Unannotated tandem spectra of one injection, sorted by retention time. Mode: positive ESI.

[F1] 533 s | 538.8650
133.086; 826 | 144.076; 486 | 177.113; 567 | 340.319; 1000

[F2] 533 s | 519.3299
133.084; 70 | 162.987; 48 | 177.113; 54 | 333.189; 60 | 359.199; 50 | 415.142; 53 | 451.164; 50 | 482.266; 49 | 517.366; 218 | 519.329; 1000

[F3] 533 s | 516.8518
124.075; 244 | 133.086; 1000 | 144.074; 283 | 166.086; 376 | 177.109; 597 | 187.131; 320 | 188.100; 240 | 221.135; 426 | 283.260; 219 | 289.167; 277 | 391.186; 277

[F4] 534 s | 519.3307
144.078; 141 | 162.991; 102 | 166.087; 56 | 177.113; 59 | 233.068; 76 | 289.162; 61 | 333.188; 76 | 375.217; 72 | 517.371; 160 | 519.330; 1000

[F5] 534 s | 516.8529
133.085; 666 | 177.107; 1000 | 188.101; 501 | 283.264; 499 | 289.156; 468 | 331.176; 421 | 481.258; 424

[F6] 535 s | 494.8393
133.088; 1000 | 144.079; 969 | 166.087; 399 | 177.113; 707 | 221.137; 480 | 265.160; 371 | 289.163; 807 | 333.189; 446 | 377.215; 664 | 427.209; 819

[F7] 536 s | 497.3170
133.084; 56 | 144.075; 117 | 177.112; 95 | 221.134; 58 | 333.187; 124 | 377.208; 69 | 419.220; 52 | 497.317; 1000

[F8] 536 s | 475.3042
133.084; 58 | 166.090; 57 | 177.111; 105 | 289.153; 56 | 333.187; 76 | 375.211; 96 | 377.212; 156 | 473.344; 108 | 475.305; 1000

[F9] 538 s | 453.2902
133.085; 83 | 144.075; 119 | 289.155; 88 | 333.176; 85 | 377.210; 99 | 450.777; 89 | 453.291; 1000

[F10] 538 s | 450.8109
133.086; 1000 | 177.109; 664 | 333.187; 847

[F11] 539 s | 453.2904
437.247; 88 | 453.289; 1000

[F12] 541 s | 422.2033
111.008; 50 | 129.020; 87 | 139.003; 180 | 157.012; 69 | 185.081; 134 | 207.060; 217 | 217.034; 51 | 281.135; 650 | 309.127; 184 | 337.111; 51 | 365.190; 1000 | 369.145; 132 | 383.199; 115

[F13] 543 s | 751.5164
751.516; 1000

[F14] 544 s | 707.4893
707.489; 1000

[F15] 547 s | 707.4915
707.491; 1000

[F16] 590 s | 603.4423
600.407; 39 | 603.442; 1000

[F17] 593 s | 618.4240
615.399; 71 | 616.412; 88 | 618.424; 1000

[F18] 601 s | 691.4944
144.078; 16 | 691.494; 1000

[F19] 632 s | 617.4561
615.417; 41 | 617.457; 1000

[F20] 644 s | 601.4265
189.050; 46 | 321.143; 44 | 601.428; 1000

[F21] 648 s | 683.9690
133.085; 734 | 144.074; 410 | 166.087; 1000 | 177.109; 399 | 221.137; 657 | 331.160; 349 | 333.184; 330

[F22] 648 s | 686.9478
133.086; 56 | 144.074; 116 | 166.085; 51 | 177.113; 88 | 188.097; 60 | 232.126; 53 | 333.186; 49 | 377.216; 56 | 686.947; 1000

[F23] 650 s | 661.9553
102.069; 420 | 122.064; 354 | 133.084; 786 | 144.076; 1000 | 166.088; 354 | 177.109; 823 | 221.136; 520 | 232.124; 389 | 377.207; 411 | 421.235; 620 | 657.357; 571 | 659.454; 357

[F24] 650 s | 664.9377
133.085; 59 | 144.077; 102 | 166.085; 62 | 177.113; 83 | 311.288; 45 | 421.240; 58 | 664.937; 1000

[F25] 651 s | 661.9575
133.085; 595 | 144.077; 1000 | 166.088; 909 | 177.110; 517 | 188.101; 365 | 221.132; 507 | 232.127; 357 | 311.287; 325 | 333.184; 307 | 377.215; 507 | 421.233; 443 | 659.473; 675

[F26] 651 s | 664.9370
133.081; 52 | 144.077; 108 | 166.090; 83 | 177.112; 60 | 232.123; 54 | 664.938; 1000

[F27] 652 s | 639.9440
124.080; 257 | 133.085; 807 | 144.075; 1000 | 166.089; 677 | 177.111; 709 | 188.099; 278 | 232.123; 236 | 333.185; 381 | 377.212; 263 | 421.246; 392 | 469.345; 336 | 613.333; 289

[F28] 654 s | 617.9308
133.085; 837 | 144.076; 868 | 166.088; 731 | 177.111; 854 | 188.102; 590 | 210.114; 267 | 221.136; 390 | 265.165; 278 | 289.153; 251 | 333.185; 304 | 377.212; 493 | 419.219; 412 | 485.327; 324 | 499.365; 317 | 513.391; 260 | 569.316; 553 | 613.354; 275 | 615.441; 1000

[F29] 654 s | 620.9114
133.085; 108 | 144.076; 84 | 166.087; 66 | 177.110; 59 | 188.098; 34 | 221.137; 44 | 333.190; 55 | 375.205; 32 | 377.217; 68 | 419.228; 34 | 620.909; 1000

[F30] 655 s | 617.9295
133.086; 1000 | 144.075; 550 | 166.091; 577 | 177.108; 462 | 188.100; 952 | 221.135; 363 | 333.181; 474 | 377.216; 320 | 419.224; 426 | 543.386; 429 | 613.341; 396 | 615.451; 369

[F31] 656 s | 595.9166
124.080; 278 | 133.085; 1000 | 144.076; 724 | 166.088; 230 | 177.110; 962 | 188.097; 359 | 221.137; 260 | 333.194; 359 | 377.208; 536 | 378.219; 365 | 413.273; 236 | 421.234; 375 | 499.356; 270 | 569.308; 244

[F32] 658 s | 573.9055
133.086; 960 | 144.076; 546 | 155.093; 458 | 166.087; 528 | 177.110; 1000 | 188.099; 579 | 333.189; 318 | 377.215; 301 | 419.227; 303 | 421.230; 252 | 427.294; 382 | 457.316; 248 | 525.277; 250 | 569.318; 390

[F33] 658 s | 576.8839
133.086; 125 | 144.073; 176 | 569.316; 103 | 576.881; 1000

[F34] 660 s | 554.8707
133.086; 131 | 166.088; 85 | 377.216; 81 | 421.235; 96 | 554.873; 1000

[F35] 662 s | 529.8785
133.085; 908 | 144.076; 717 | 166.092; 594 | 177.110; 833 | 333.184; 1000 | 377.206; 418 | 501.330; 494 | 525.292; 510

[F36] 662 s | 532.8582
133.086; 235 | 421.233; 103 | 532.854; 1000

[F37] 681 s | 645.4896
645.490; 1000

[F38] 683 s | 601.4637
601.463; 1000

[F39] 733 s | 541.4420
539.425; 258 | 541.440; 1000

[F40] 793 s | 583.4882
583.488; 1000

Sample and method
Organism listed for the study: Homo sapiens
Mass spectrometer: maXis
This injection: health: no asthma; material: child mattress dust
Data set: Mattress Dust
